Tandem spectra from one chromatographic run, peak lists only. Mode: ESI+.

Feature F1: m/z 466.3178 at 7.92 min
466.316/100.0
97.118/17.3
413.801/17.1
173.152/16.6
366.223/15.8
351.348/14.8
148.100/14.4
281.802/14.0
275.224/13.5
297.245/13.5
223.063/12.8
131.069/12.6
378.820/12.4
464.269/11.3
319.807/10.7
178.153/10.6
262.055/9.5
253.198/8.4

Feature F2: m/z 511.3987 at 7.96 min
261.221/100.0
508.574/40.5
319.260/33.5
509.569/18.9
511.399/15.6
193.123/11.9
262.226/9.7
127.141/8.8
103.072/8.7
163.119/8.6
270.318/7.7
185.190/7.6
100.087/7.5
350.028/7.0
109.094/6.8
161.114/6.6
509.341/6.4
228.114/6.3

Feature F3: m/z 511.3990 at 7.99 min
261.219/100.0
508.585/86.7
509.584/69.6
115.076/38.6
222.157/18.8
170.201/17.7
285.353/17.7
262.224/16.7
171.170/16.1
193.120/14.4
509.842/14.0
419.256/13.8
229.128/13.7
403.226/13.7
260.198/13.5
203.118/13.3
320.266/13.3
207.131/13.1

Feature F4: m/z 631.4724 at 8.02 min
631.479/100.0
228.114/11.0
445.270/6.8
446.280/4.5
594.805/4.3
629.415/4.3
623.361/4.1
147.108/3.9
219.162/3.8
271.193/3.8
321.114/3.8
547.996/3.6
628.518/3.6
472.380/3.5
492.239/3.5
300.007/3.4
143.067/3.3
482.660/3.3

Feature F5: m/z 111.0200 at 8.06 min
99.513/100.0
91.503/45.1
90.507/39.1
109.517/35.2
100.511/29.8
108.517/28.3
111.020/26.3

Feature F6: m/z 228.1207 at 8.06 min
228.120/100.0
211.134/8.4
170.155/6.5

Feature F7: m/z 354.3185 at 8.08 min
354.317/100.0
331.303/91.0
332.306/15.3
313.294/12.1
131.087/8.4
117.071/7.8
113.077/7.4
111.065/7.2
155.123/6.3
99.061/5.7
100.066/5.4
333.296/5.0
79.019/4.9
85.057/4.7
315.292/4.4
329.272/4.4
115.038/4.3
187.145/4.2

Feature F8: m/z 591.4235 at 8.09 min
591.423/100.0
588.453/9.7
228.122/6.5
589.454/5.9
589.396/4.2
589.360/3.8
394.711/3.4
327.332/3.0
147.054/2.9
431.261/2.9
178.006/2.8
337.172/2.7
318.196/2.6
506.326/2.6
581.320/2.6
505.297/2.5
243.211/2.5
344.256/2.4

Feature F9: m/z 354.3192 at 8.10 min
354.320/100.0
331.302/72.9
313.292/21.5
332.306/11.6
113.075/11.4
295.283/11.3
117.069/6.7
336.307/6.6
314.254/6.1
99.060/6.1
153.165/5.2
251.278/4.9
290.112/4.4
77.007/4.3
335.296/4.2
333.316/4.2
231.217/4.0
332.411/4.0

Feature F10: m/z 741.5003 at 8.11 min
177.111/100.0
738.968/77.0
741.494/56.4
117.092/53.7
133.085/51.9
708.460/41.6
738.484/37.0
233.171/30.7
89.057/28.6
739.482/26.5
173.912/26.3
739.047/25.5
385.360/24.7
219.120/23.3
254.146/22.8
397.246/21.4
232.124/20.6
523.268/20.6

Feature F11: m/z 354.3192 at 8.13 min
354.318/100.0
331.300/68.5
313.290/12.5
113.078/8.0
99.061/7.4
314.296/7.3
77.004/6.8
147.082/5.9
101.039/5.4
333.307/4.9
332.301/4.4
296.274/4.0
307.217/3.5
117.055/3.4
127.091/3.4
129.076/3.3
312.327/3.2
94.997/3.1

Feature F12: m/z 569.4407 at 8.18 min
261.221/100.0
319.260/43.8
569.439/42.6
193.121/25.0
262.227/24.4
163.109/21.0
566.615/15.0
566.657/10.1
100.082/8.3
320.267/8.0
255.280/7.3
177.153/7.2
177.127/7.1
321.286/7.1
320.176/6.7
503.337/6.7
567.364/6.7
567.905/6.5

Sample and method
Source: Homo sapiens
MS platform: maXis
Preparation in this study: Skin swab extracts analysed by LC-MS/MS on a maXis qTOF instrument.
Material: skin swab extract
Data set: skin swabs
